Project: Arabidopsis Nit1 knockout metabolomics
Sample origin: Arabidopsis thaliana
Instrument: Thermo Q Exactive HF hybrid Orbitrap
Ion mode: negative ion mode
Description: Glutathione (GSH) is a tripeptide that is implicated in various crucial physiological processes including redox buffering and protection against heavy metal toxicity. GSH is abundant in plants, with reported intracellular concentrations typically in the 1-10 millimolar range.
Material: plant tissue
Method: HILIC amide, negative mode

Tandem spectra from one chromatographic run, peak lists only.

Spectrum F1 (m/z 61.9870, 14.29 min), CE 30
m/z:61.987; intensity:100

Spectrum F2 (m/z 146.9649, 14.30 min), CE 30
m/z:61.987; intensity:100

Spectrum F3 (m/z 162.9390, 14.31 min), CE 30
m/z:61.987; intensity:100

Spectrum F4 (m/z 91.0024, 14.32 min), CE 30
m/z:68.302; intensity:100

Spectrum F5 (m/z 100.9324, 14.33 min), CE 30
m/z:59.012; intensity:12
m/z:73.028; intensity:24
m/z:94.019; intensity:4
m/z:100.932; intensity:100

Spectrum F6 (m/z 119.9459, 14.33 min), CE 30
m/z:61.987; intensity:100

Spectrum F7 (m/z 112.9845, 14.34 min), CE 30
m/z:55.066; intensity:43
m/z:55.992; intensity:45
m/z:65.316; intensity:42
m/z:67.541; intensity:54
m/z:68.995; intensity:100
m/z:92.312; intensity:54

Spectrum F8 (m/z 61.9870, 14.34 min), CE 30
m/z:61.987; intensity:100

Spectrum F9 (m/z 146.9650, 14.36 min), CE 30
m/z:61.987; intensity:100

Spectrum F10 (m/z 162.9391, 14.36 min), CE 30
m/z:61.987; intensity:100

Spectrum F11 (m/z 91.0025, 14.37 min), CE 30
m/z:62.265; intensity:100

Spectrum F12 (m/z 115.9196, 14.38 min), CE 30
m/z:57.588; intensity:26
m/z:61.554; intensity:24
m/z:115.920; intensity:100

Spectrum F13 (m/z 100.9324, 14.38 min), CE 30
m/z:59.013; intensity:4
m/z:73.028; intensity:15
m/z:84.991; intensity:3
m/z:100.932; intensity:100

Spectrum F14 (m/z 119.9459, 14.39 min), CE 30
m/z:61.987; intensity:100

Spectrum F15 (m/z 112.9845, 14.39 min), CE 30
m/z:53.774; intensity:62
m/z:68.995; intensity:100
m/z:71.023; intensity:61
m/z:73.799; intensity:56
m/z:74.295; intensity:55
m/z:85.028; intensity:75

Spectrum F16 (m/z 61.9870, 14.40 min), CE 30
m/z:61.987; intensity:100

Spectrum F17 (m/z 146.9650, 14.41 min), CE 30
m/z:61.987; intensity:100

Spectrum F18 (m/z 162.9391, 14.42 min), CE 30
m/z:61.987; intensity:100

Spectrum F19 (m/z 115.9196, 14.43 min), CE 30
m/z:59.457; intensity:23
m/z:65.012; intensity:26
m/z:88.712; intensity:24
m/z:97.407; intensity:24
m/z:115.920; intensity:100

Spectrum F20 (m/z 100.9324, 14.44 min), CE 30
m/z:59.013; intensity:6
m/z:73.028; intensity:17
m/z:100.932; intensity:100

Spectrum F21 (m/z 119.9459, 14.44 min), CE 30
m/z:61.987; intensity:100

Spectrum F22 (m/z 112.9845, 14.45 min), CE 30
m/z:68.994; intensity:92
m/z:83.983; intensity:100
m/z:97.944; intensity:99

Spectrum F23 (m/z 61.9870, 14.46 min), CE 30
m/z:61.987; intensity:100

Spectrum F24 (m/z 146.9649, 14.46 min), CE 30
m/z:61.987; intensity:100

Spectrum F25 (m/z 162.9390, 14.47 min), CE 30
m/z:61.987; intensity:100
m/z:116.920; intensity:4

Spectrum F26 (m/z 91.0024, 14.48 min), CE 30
m/z:54.795; intensity:100
m/z:62.968; intensity:97
m/z:87.529; intensity:98

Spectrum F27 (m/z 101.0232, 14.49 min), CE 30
m/z:59.013; intensity:32
m/z:60.083; intensity:14
m/z:73.028; intensity:100
m/z:77.017; intensity:16
m/z:101.023; intensity:32

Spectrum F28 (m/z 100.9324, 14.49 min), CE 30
m/z:59.012; intensity:4
m/z:73.028; intensity:10
m/z:100.932; intensity:100

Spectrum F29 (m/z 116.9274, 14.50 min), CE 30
m/z:73.028; intensity:5
m/z:99.925; intensity:16
m/z:116.927; intensity:100

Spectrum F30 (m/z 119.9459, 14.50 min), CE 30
m/z:61.987; intensity:100
